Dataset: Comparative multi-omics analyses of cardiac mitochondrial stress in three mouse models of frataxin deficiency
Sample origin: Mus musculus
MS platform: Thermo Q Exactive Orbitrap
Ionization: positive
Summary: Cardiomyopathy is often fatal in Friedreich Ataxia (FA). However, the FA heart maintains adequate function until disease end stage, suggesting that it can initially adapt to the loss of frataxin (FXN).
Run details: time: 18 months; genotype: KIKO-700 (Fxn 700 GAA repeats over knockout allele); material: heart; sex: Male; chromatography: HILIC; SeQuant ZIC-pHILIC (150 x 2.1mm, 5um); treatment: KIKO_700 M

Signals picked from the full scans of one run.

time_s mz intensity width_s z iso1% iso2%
315 233.152 1.5e5 17 - - -
315 148.994 1.2e5 31 - - -
315 83.058 5.2e4 61 - - -
315 164.107 4.2e4 21 - - -
315 429.003 3.8e4 6 - - -
316 254.136 3.0e5 17 - - -
316 424.031 1.1e5 25 - - -
316 85.028 9.3e4 11 - - -
316 114.055 6.4e4 30 - - -
316 394.095 3.8e4 28 - - -
316 178.036 3.5e4 209 - - -
317 388.054 5.7e4 11 - - -
317 401.984 5.5e4 7 - - -
317 182.191 4.8e4 73 - - -
317 330.066 4.5e4 22 - - -
317 373.078 4.0e4 18 - - -
317 353.069 3.9e4 14 - - -
317 149.023 3.9e4 7 - - -
317 435.073 3.9e4 10 - - -
317 312.111 3.8e4 15 - - -
317 714.443 3.7e4 18 - - -
317 216.068 3.7e4 17 - - -
317 252.108 3.4e4 10 - - -
318 232.170 1.0e5 22 - - -
318 218.186 5.8e4 11 - - -
320 136.056 9.1e4 17 - - -
320 178.072 7.8e4 10 - - -
320 454.024 7.6e4 22 - - -
320 331.112 7.4e4 13 - - -
320 451.050 6.9e4 25 - - -
320 413.103 6.5e4 25 - - -
320 112.039 6.0e4 5 - - -
320 275.104 5.2e4 12 - - -
320 367.076 5.2e4 22 - - -
320 175.119 4.5e4 6 - - -
320 432.055 4.5e4 18 - - -
320 405.036 4.2e4 20 - - -
320 429.080 4.1e4 15 - - -
321 177.088 2.8e5 21 - - -
321 410.073 2.5e5 22 1 8 -
321 107.967 1.9e5 27 - - -
321 636.143 1.7e5 16 1 29 -
321 352.092 8.6e4 19 - - -
321 73.028 6.9e4 17 - - -
321 94.053 6.6e4 17 - - -
321 330.203 6.3e4 23 - - -
321 136.054 5.4e4 21 - - -
321 391.121 4.8e4 13 - - -
321 238.051 4.7e4 8 - - -
321 94.045 3.9e4 16 - - -
322 633.169 2.6e5 18 1 30 -
322 609.125 2.0e5 17 1 30 38
322 573.148 1.6e5 11 1 16 -
322 369.046 4.8e4 15 - - -
323 186.074 4.1e5 18 1 10 -
323 269.173 6.2e4 19 - - -
324 407.099 3.7e5 25 - - -
324 134.118 3.3e5 15 - - -
324 160.062 1.8e5 22 - - -
324 279.155 1.8e5 15 - - -
324 271.111 1.7e5 18 - - -
324 119.035 1.6e5 15 - - -
324 557.168 1.6e5 15 1 39 -
324 617.191 1.0e5 15 1 45 -
324 80.948 8.7e4 17 - - -
324 137.071 6.9e4 5 - - -
324 133.049 5.6e4 10 - - -
324 172.112 5.5e4 29 - - -
324 178.092 4.3e4 9 - - -
326 479.192 3.2e5 17 1 21 -
326 164.092 2.2e5 18 - - -
326 136.067 1.0e5 24 - - -
326 119.090 9.7e4 32 - - -
326 309.131 9.5e4 17 - - -
326 194.085 5.6e4 67 - - -
326 389.059 5.0e4 13 - - -
326 190.020 4.0e4 26 - - -
327 268.085 3.8e5 20 - - -
327 372.076 1.8e5 25 - - -
327 268.132 1.6e5 17 - - -
327 250.051 6.5e4 15 - - -
327 301.138 5.0e4 16 - - -
327 82.945 4.1e4 22 - - -
327 200.144 4.0e4 18 - - -
328 139.050 2.3e5 21 - - -
328 366.072 1.8e5 27 - - -
328 146.165 1.3e5 25 - - -
328 229.155 1.2e5 31 1 15 -
328 427.005 1.1e5 26 - - -
328 268.072 1.0e5 20 - - -
328 158.165 7.0e4 15 - - -
328 323.121 6.9e4 7 - - -
328 408.102 6.7e4 17 - - -
328 268.010 5.7e4 17 - - -
328 399.986 5.0e4 12 - - -
328 178.108 4.5e4 13 - - -
328 141.114 4.2e4 16 - - -
328 426.173 3.7e4 6 - - -
328 270.148 3.5e4 12 - - -
328 224.029 3.1e4 13 - - -
328 430.035 3.0e4 22 - - -
329 448.075 1.2e5 28 - - -
329 280.091 6.3e4 10 - - -
329 408.053 5.0e4 22 - - -
329 435.072 3.8e4 6 - - -
329 74.071 3.4e4 5 - - -
329 227.223 3.4e4 18 - - -
329 387.070 3.3e4 9 - - -
329 140.143 3.1e4 13 - - -
331 302.196 5.2e4 21 - - -
331 156.102 2.9e4 50 - - -
332 117.139 1.3e5 15 - - -
332 268.137 6.5e4 9 - - -
332 165.926 4.0e4 11 - - -
332 112.087 3.9e4 25 - - -
332 214.144 3.7e4 28 - - -
332 159.077 2.8e4 6 - - -
332 145.134 2.7e4 34 - - -
333 137.059 3.4e5 28 - - -
333 119.035 1.1e5 11 - - -
333 290.063 7.9e4 13 - - -
333 317.132 4.2e4 8 - - -
333 294.101 3.2e4 15 - - -
333 180.077 3.1e4 18 - - -
334 206.102 9.7e4 33 - - -
336 212.059 1.1e5 14 - - -
336 158.044 3.8e4 11 - - -
336 157.058 3.7e4 10 - - -
336 162.076 3.3e4 19 - - -
337 176.140 1.4e5 39 - - -
337 270.155 1.3e5 10 - - -
337 326.207 1.2e5 54 - - -
337 290.196 8.4e4 15 - - -
337 196.097 7.5e4 16 - - -
337 253.128 6.8e4 12 - - -
337 131.118 5.6e4 37 - - -
337 234.097 5.1e4 17 - - -
337 257.113 2.9e4 13 - - -
338 236.165 3.6e5 27 1 15 -
338 180.138 3.1e5 47 1 14 -
338 275.110 1.4e5 15 - - -
338 136.068 1.1e5 9 - - -
338 298.186 1.0e5 12 - - -
338 113.071 7.5e4 32 - - -
338 200.165 4.6e4 10 - - -
338 220.064 4.1e4 13 - - -
338 224.165 4.1e4 22 - - -
338 136.070 3.8e4 17 - - -
338 387.149 3.2e4 6 - - -
338 201.088 3.0e4 36 - - -
338 192.138 2.7e4 27 - - -
339 252.108 3.5e5 15 1 11 -
339 128.954 1.8e5 35 - - -
339 216.087 4.4e4 13 - - -
343 173.092 3.3e4 25 - - -
345 114.062 1.3e5 8 - - -
345 126.022 4.8e4 10 - - -
345 274.165 4.7e4 17 - - -
345 204.123 4.5e4 16 - - -
345 162.113 3.5e4 26 - - -
345 314.092 3.1e4 16 - - -
346 196.064 1.5e5 17 - - -
346 247.004 8.4e4 30 - - -
346 228.122 6.3e4 12 - - -
346 134.096 5.7e4 14 - - -
346 170.118 5.6e4 14 - - -
346 188.128 5.0e4 18 - - -
347 249.107 1.7e5 13 1 10 -
347 271.093 5.3e4 16 - - -
347 193.105 3.1e4 20 - - -
349 152.022 1.5e5 17 - - -
349 220.971 3.4e4 25 - - -
350 177.075 1.5e5 17 - - -
350 253.061 6.1e4 14 - - -
350 86.071 5.2e4 16 - - -
350 184.003 4.8e4 29 - - -
350 172.097 4.3e4 27 - - -
350 148.043 4.1e4 13 - - -
350 130.123 3.7e4 27 - - -
351 115.063 3.1e5 17 - - -
351 192.102 2.2e5 23 - - -
351 114.063 1.8e5 10 - - -
351 262.982 1.1e5 26 - - -
351 206.028 9.5e4 43 - - -
351 122.547 8.3e4 13 - - -
351 114.072 7.3e4 14 - - -
351 166.073 6.5e4 16 - - -
351 198.011 4.2e4 25 - - -
351 329.006 3.7e4 32 - - -
351 265.956 2.8e4 23 - - -
353 173.123 6.0e4 18 - - -
353 123.079 4.9e4 37 - - -
353 365.120 3.7e4 14 - - -
354 175.144 2.9e5 13 1 9 -
354 235.128 4.4e4 18 - - -
354 135.055 3.1e4 31 - - -
354 197.961 2.9e4 21 - - -
355 209.052 4.8e4 31 - - -
355 146.111 4.7e4 8 - - -
355 182.081 3.4e4 27 - - -
